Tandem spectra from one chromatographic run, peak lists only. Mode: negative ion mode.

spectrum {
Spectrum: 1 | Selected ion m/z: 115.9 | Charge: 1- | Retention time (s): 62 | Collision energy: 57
#ProductMz|abundance [%]
66.7|4
97.8|5
99.9|100
115.9|22
116.1|9
}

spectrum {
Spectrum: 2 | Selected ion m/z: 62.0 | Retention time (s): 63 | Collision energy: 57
#ProductMz|abundance [%]
62.0|100
}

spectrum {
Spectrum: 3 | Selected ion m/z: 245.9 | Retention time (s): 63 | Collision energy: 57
#ProductMz|abundance [%]
62.0|100
76.5|2
99.9|5
122.0|2
199.9|15
245.9|42
}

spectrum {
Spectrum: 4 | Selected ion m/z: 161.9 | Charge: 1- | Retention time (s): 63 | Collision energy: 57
#ProductMz|abundance [%]
62.0|100
99.9|4
115.9|4
115.9|30
161.9|28
161.9|7
}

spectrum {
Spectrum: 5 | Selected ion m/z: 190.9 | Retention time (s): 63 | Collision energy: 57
#ProductMz|abundance [%]
59.0|3
87.9|36
102.9|100
103.9|9
105.9|6
123.9|9
146.9|28
}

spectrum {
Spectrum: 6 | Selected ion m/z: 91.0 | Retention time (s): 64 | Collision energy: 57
#ProductMz|abundance [%]
55.5|98
79.8|100
86.2|93
}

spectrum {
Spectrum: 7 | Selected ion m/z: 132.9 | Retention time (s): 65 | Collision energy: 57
#ProductMz|abundance [%]
132.8|2
132.9|100
132.9|1
}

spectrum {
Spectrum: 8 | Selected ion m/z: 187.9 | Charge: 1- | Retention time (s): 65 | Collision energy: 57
#ProductMz|abundance [%]
62.0|34
99.9|86
101.0|9
115.9|46
116.9|24
141.9|57
144.9|8
144.9|7
159.9|100
187.9|15
}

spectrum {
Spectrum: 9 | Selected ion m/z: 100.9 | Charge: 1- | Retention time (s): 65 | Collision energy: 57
#ProductMz|abundance [%]
56.0|15
56.3|16
85.0|21
92.4|16
100.9|40
100.9|100
100.9|26
100.9|92
101.0|88
}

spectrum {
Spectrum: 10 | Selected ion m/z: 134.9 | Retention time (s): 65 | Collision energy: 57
#ProductMz|abundance [%]
96.9|1
99.9|1
134.8|1
134.9|100
134.9|5
135.0|1
}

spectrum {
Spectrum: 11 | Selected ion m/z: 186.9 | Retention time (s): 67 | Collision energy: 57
#ProductMz|abundance [%]
62.0|100
66.0|7
94.9|13
99.9|9
115.9|4
123.9|2
140.9|38
184.9|3
186.9|29
}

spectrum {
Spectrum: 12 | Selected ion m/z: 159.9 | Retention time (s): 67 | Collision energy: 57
#ProductMz|abundance [%]
58.0|12
60.0|3
62.0|100
113.9|5
159.9|9
159.9|27
}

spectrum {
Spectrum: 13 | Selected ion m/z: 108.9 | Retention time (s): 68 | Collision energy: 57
#ProductMz|abundance [%]
53.1|7
62.9|9
64.9|33
72.5|7
94.9|41
95.9|72
104.5|8
104.9|8
109.0|100
}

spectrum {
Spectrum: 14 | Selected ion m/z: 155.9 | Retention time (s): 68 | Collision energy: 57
#ProductMz|abundance [%]
58.0|100
92.1|5
155.9|87
156.0|7
}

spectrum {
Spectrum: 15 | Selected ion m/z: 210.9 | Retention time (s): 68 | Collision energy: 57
#ProductMz|abundance [%]
64.0|3
69.0|30
113.0|38
116.9|100
116.9|2
141.0|3
166.9|9
182.9|2
210.9|45
}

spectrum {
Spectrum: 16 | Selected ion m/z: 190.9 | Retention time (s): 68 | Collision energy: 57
#ProductMz|abundance [%]
87.9|20
102.9|100
103.9|13
105.9|3
123.9|13
146.9|2
146.9|45
}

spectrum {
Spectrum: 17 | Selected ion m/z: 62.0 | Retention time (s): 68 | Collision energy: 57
#ProductMz|abundance [%]
62.0|100
}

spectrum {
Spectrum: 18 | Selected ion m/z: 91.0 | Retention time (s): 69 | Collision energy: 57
#ProductMz|abundance [%]
51.8|73
80.7|100
}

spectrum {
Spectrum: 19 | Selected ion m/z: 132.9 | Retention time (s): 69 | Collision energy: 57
#ProductMz|abundance [%]
132.8|1
132.9|100
132.9|2
}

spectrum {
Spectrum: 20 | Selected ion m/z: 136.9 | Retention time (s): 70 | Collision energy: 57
#ProductMz|abundance [%]
90.9|1
92.9|1
93.0|2
108.9|1
136.9|100
}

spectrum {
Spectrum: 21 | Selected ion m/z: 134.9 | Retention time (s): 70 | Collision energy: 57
#ProductMz|abundance [%]
134.0|1
134.8|2
134.9|100
134.9|2
}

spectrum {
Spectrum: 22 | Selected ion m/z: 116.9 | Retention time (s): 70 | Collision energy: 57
#ProductMz|abundance [%]
73.0|34
99.0|3
99.9|56
99.9|1
100.9|3
116.9|100
117.0|1
117.0|5
}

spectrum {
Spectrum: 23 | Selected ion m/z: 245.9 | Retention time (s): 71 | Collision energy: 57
#ProductMz|abundance [%]
62.0|100
91.9|2
153.9|2
199.9|18
245.9|36
}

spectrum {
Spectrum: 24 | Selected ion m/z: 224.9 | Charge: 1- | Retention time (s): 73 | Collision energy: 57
#ProductMz|abundance [%]
62.0|43
87.9|14
103.9|8
104.9|100
105.9|3
123.9|7
168.9|3
178.8|4
180.9|23
196.9|13
}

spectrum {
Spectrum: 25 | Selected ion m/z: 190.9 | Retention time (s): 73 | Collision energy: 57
#ProductMz|abundance [%]
87.9|25
102.9|100
103.9|9
105.9|4
123.9|10
146.9|40
}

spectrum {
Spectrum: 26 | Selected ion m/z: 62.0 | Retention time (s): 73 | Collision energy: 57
#ProductMz|abundance [%]
62.0|100
}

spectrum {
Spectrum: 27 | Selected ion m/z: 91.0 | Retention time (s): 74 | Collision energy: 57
#ProductMz|abundance [%]
52.7|50
64.2|56
77.9|56
91.0|100
}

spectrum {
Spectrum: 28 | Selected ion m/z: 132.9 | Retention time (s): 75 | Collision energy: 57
#ProductMz|abundance [%]
132.8|2
132.9|100
132.9|1
}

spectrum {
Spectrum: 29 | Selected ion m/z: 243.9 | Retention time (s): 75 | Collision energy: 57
#ProductMz|abundance [%]
62.0|100
89.9|3
103.9|7
105.9|2
151.9|2
197.9|15
215.9|4
243.9|36
}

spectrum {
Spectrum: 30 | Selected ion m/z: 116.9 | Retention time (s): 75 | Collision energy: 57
#ProductMz|abundance [%]
73.0|10
99.9|72
100.9|3
116.9|100
117.0|2
117.0|2
}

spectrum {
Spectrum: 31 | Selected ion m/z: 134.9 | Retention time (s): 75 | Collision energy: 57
#ProductMz|abundance [%]
134.0|1
134.8|2
134.9|100
134.9|2
}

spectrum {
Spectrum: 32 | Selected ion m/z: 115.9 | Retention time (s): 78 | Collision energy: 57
#ProductMz|abundance [%]
72.0|19
73.0|15
89.0|7
98.0|29
99.0|5
99.9|100
115.9|10
116.0|9
116.0|13
116.1|29
}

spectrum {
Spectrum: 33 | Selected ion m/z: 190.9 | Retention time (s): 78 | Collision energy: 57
#ProductMz|abundance [%]
87.9|30
102.9|100
103.0|2
103.9|14
105.9|6
123.9|16
146.9|43
163.9|2
}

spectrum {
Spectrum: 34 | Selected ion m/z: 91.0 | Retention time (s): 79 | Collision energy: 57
#ProductMz|abundance [%]
52.0|83
53.4|82
91.0|100
}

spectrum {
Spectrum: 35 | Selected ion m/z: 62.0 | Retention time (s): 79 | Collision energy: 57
#ProductMz|abundance [%]
62.0|100
}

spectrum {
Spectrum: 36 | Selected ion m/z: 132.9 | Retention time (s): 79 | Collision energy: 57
#ProductMz|abundance [%]
127.9|1
132.8|1
132.9|100
132.9|1
}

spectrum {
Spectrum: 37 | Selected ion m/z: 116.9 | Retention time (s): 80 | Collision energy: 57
#ProductMz|abundance [%]
73.0|30
99.0|4
99.9|65
100.9|2
116.9|2
116.9|100
116.9|2
117.0|5
}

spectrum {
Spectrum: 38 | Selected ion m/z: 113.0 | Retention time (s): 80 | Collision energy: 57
#ProductMz|abundance [%]
69.0|100
113.0|4
}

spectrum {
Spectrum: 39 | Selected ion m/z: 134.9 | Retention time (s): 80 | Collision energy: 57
#ProductMz|abundance [%]
52.0|1
106.9|1
115.9|1
134.8|1
134.9|100
134.9|2
}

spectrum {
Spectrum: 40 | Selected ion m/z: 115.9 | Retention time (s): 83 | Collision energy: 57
#ProductMz|abundance [%]
72.0|17
73.0|28
88.0|7
89.0|10
98.0|42
99.9|100
115.9|9
116.0|8
116.0|17
116.1|23
}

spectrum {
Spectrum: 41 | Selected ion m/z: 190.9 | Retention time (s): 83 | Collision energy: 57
#ProductMz|abundance [%]
59.0|2
87.9|26
102.9|100
103.9|12
105.9|5
123.9|14
145.9|3
146.9|47
163.9|2
}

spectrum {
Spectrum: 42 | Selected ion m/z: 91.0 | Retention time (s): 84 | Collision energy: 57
#ProductMz|abundance [%]
50.6|86
64.0|86
75.8|100
76.2|85
}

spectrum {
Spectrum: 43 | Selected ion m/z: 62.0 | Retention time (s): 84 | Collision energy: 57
#ProductMz|abundance [%]
62.0|100
}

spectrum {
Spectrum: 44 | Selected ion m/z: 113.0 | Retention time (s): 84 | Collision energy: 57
#ProductMz|abundance [%]
69.0|100
113.0|5
}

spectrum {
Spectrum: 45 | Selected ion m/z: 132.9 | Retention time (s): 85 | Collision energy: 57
#ProductMz|abundance [%]
53.9|1
65.9|1
132.8|1
132.9|100
132.9|2
133.1|1
}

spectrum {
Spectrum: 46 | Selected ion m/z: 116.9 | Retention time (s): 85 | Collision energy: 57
#ProductMz|abundance [%]
73.0|44
99.0|4
99.9|86
100.9|4
116.9|100
117.0|7
}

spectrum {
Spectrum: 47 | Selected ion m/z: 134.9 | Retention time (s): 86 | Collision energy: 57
#ProductMz|abundance [%]
134.0|1
134.8|1
134.9|100
}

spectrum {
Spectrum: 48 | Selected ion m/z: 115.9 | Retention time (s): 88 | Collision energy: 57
#ProductMz|abundance [%]
72.0|38
73.0|41
88.0|11
89.0|11
98.0|62
99.9|100
115.9|14
116.0|11
116.0|24
116.1|35
}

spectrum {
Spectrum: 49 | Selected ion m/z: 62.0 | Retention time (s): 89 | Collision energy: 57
#ProductMz|abundance [%]
62.0|100
}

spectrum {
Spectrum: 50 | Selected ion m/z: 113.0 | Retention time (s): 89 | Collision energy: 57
#ProductMz|abundance [%]
69.0|100
113.0|3
}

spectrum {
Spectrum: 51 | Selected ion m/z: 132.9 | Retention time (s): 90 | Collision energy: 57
#ProductMz|abundance [%]
63.9|1
132.8|1
132.9|100
132.9|1
133.1|1
}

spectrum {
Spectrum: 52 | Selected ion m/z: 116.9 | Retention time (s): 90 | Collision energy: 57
#ProductMz|abundance [%]
73.0|48
78.6|1
79.7|1
99.0|5
99.9|56
100.9|2
116.9|2
116.9|100
116.9|1
117.0|8
}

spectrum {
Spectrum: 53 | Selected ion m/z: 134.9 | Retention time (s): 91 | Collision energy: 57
#ProductMz|abundance [%]
107.1|1
127.0|1
134.8|1
134.9|100
134.9|2
}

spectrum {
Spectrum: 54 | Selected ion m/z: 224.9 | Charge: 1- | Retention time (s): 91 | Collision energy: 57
#ProductMz|abundance [%]
62.0|44
87.9|11
103.9|10
104.5|3
104.9|100
123.9|5
141.9|4
168.9|5
180.9|31
196.9|14
}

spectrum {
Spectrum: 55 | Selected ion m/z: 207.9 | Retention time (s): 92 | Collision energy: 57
#ProductMz|abundance [%]
62.0|100
87.9|6
103.9|19
104.9|3
119.9|7
123.9|10
159.9|7
163.9|29
179.9|5
205.6|3
}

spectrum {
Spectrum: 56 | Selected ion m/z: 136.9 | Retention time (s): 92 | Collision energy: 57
#ProductMz|abundance [%]
53.3|1
55.8|1
62.6|1
92.9|4
93.0|7
93.0|5
104.5|2
108.9|2
136.9|100
136.9|2
}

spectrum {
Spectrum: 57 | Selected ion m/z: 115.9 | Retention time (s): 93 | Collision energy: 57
#ProductMz|abundance [%]
72.0|26
73.0|33
89.0|13
98.0|46
99.0|9
99.9|100
115.9|9
116.0|11
116.0|22
116.1|29
}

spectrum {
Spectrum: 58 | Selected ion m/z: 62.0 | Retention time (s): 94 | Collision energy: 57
#ProductMz|abundance [%]
62.0|100
}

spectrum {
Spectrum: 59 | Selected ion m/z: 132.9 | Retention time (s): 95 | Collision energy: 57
#ProductMz|abundance [%]
132.8|2
132.9|100
132.9|1
132.9|1
}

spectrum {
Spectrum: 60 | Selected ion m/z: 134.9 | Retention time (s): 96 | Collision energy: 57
#ProductMz|abundance [%]
76.9|1
134.8|2
134.9|100
134.9|2
}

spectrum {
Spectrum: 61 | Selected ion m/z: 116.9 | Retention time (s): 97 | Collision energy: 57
#ProductMz|abundance [%]
73.0|51
99.0|4
99.9|79
100.9|3
116.9|2
116.9|100
116.9|2
117.0|10
}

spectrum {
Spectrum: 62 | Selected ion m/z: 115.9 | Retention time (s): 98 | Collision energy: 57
#ProductMz|abundance [%]
54.2|6
72.0|30
73.0|7
73.0|33
89.0|16
98.0|54
99.9|100
116.0|12
116.0|22
116.1|36
}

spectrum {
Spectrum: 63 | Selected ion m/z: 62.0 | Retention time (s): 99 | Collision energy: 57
#ProductMz|abundance [%]
62.0|100
}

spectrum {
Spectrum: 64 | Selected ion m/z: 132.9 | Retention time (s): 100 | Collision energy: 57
#ProductMz|abundance [%]
62.0|1
68.0|1
82.9|1
132.8|2
132.9|100
132.9|1
133.1|1
}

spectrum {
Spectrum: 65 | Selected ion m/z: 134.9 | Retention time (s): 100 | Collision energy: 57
#ProductMz|abundance [%]
134.0|1
134.8|2
134.9|100
134.9|1
}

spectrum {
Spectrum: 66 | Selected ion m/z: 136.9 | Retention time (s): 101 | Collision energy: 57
#ProductMz|abundance [%]
89.8|1
92.9|5
93.0|3
93.0|7
96.3|1
108.9|2
136.9|100
136.9|2
137.0|2
137.0|2
}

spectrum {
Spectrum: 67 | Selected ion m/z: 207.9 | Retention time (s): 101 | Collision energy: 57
#ProductMz|abundance [%]
62.0|100
87.9|5
93.6|4
103.9|19
104.9|5
119.9|9
123.9|11
159.9|5
163.9|34
208.0|4
}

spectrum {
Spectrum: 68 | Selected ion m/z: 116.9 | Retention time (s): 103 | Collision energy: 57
#ProductMz|abundance [%]
60.9|2
63.0|2
73.0|54
99.0|5
99.9|77
100.9|3
116.9|100
117.0|11
}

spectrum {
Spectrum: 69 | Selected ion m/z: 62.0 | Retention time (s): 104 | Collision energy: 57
#ProductMz|abundance [%]
62.0|100
}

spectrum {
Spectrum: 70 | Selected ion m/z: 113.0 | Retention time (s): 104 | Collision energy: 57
#ProductMz|abundance [%]
69.0|100
113.0|3
}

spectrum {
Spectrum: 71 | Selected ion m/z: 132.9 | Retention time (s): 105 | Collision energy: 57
#ProductMz|abundance [%]
84.0|1
132.8|1
132.9|100
132.9|2
}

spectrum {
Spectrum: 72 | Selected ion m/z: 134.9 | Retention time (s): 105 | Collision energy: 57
#ProductMz|abundance [%]
134.0|1
134.8|2
134.9|100
134.9|1
}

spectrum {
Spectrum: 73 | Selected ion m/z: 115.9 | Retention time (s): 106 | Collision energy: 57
#ProductMz|abundance [%]
72.0|45
73.0|51
89.0|15
98.0|57
99.0|12
99.9|100
115.9|10
116.0|17
116.0|28
116.1|39
}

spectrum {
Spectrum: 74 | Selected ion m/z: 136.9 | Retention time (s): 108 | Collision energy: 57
#ProductMz|abundance [%]
66.0|1
84.0|1
92.9|2
93.0|17
104.9|1
108.9|1
136.8|1
136.9|100
136.9|2
137.0|2
}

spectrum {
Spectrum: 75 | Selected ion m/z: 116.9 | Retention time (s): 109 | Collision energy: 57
#ProductMz|abundance [%]
68.5|2
73.0|61
74.9|2
99.0|4
99.9|66
100.9|2
104.9|2
116.9|3
116.9|100
117.0|10
}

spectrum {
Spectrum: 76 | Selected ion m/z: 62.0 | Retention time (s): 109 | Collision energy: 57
#ProductMz|abundance [%]
62.0|100
}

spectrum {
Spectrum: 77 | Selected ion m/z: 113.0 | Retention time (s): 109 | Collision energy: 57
#ProductMz|abundance [%]
69.0|100
113.0|3
}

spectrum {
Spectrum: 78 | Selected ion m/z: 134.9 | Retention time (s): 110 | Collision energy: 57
#ProductMz|abundance [%]
134.8|1
134.9|100
134.9|2
}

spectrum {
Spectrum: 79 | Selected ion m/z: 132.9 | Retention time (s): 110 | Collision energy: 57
#ProductMz|abundance [%]
132.8|2
132.9|100
132.9|2
}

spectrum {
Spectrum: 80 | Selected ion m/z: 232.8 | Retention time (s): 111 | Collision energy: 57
#ProductMz|abundance [%]
99.9|8
100.9|3
115.9|4
132.9|70
134.9|100
187.9|4
232.8|33
}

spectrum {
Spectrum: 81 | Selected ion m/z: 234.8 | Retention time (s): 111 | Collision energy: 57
#ProductMz|abundance [%]
132.9|18
134.9|100
136.9|47
234.8|35
}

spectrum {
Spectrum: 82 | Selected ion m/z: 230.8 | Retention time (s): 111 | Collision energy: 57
#ProductMz|abundance [%]
132.9|100
230.8|19
}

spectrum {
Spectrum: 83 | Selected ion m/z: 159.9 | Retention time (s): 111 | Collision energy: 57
#ProductMz|abundance [%]
62.0|100
113.9|5
159.9|30
}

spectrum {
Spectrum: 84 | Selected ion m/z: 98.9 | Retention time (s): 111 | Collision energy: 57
#ProductMz|abundance [%]
62.9|1
83.0|1
98.9|1
98.9|100
98.9|4
99.0|1
}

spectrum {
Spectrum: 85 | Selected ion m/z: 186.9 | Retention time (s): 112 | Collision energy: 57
#ProductMz|abundance [%]
62.0|100
94.9|15
99.9|5
123.9|5
140.9|28
184.9|4
186.9|29
}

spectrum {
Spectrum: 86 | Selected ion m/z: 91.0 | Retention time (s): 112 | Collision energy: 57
#ProductMz|abundance [%]
52.9|90
81.3|88
83.3|100
89.0|78
}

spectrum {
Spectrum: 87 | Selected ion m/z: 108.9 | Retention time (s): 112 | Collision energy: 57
#ProductMz|abundance [%]
60.0|5
62.9|8
63.5|5
64.9|59
79.9|14
80.9|6
94.9|54
95.9|100
96.9|8
109.0|55
}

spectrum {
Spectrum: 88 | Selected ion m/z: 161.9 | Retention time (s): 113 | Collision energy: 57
#ProductMz|abundance [%]
62.0|100
115.9|3
161.9|27
}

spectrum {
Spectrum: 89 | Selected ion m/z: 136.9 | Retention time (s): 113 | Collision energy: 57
#ProductMz|abundance [%]
92.9|1
93.0|1
93.0|2
136.8|1
136.9|100
136.9|1
}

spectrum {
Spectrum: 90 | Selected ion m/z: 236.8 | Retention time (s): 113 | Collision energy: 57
#ProductMz|abundance [%]
103.9|3
134.9|51
136.9|100
138.9|14
236.8|34
}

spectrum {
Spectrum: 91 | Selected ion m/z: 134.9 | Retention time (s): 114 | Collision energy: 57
#ProductMz|abundance [%]
134.8|1
134.8|1
134.9|100
134.9|2
}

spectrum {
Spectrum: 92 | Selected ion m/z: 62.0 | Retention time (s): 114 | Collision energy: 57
#ProductMz|abundance [%]
62.0|100
}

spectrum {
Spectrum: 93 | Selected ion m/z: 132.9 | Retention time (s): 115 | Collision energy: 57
#ProductMz|abundance [%]
132.8|1
132.9|100
132.9|1
132.9|1
}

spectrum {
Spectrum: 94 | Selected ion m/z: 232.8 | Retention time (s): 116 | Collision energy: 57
#ProductMz|abundance [%]
99.9|12
100.9|4
115.9|8
116.9|2
132.9|72
134.9|100
144.9|2
187.9|7
188.9|3
232.8|33
}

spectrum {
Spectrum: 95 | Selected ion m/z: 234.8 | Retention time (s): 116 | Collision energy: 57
#ProductMz|abundance [%]
132.9|19
134.9|100
136.9|45
234.8|39
}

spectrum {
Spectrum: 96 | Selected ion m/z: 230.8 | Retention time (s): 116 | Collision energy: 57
#ProductMz|abundance [%]
132.9|100
230.8|19
}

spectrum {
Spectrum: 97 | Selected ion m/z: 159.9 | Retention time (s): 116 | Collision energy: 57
#ProductMz|abundance [%]
62.0|100
113.9|5
159.9|24
}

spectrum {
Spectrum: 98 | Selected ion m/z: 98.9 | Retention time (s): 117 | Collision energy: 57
#ProductMz|abundance [%]
59.5|2
62.9|2
83.0|3
98.9|100
98.9|22
99.0|4
}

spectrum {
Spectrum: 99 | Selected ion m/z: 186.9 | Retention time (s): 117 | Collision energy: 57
#ProductMz|abundance [%]
62.0|100
94.9|11
99.9|34
115.9|12
116.9|8
123.9|4
140.9|31
141.9|18
159.9|31
186.9|32
}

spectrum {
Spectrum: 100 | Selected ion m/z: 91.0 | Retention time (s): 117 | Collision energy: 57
#ProductMz|abundance [%]
52.6|100
57.4|96
62.8|76
82.0|82
}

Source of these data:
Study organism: Eggerthella lenta
Mass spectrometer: Thermo Q Exactive HF hybrid Orbitrap
Sample: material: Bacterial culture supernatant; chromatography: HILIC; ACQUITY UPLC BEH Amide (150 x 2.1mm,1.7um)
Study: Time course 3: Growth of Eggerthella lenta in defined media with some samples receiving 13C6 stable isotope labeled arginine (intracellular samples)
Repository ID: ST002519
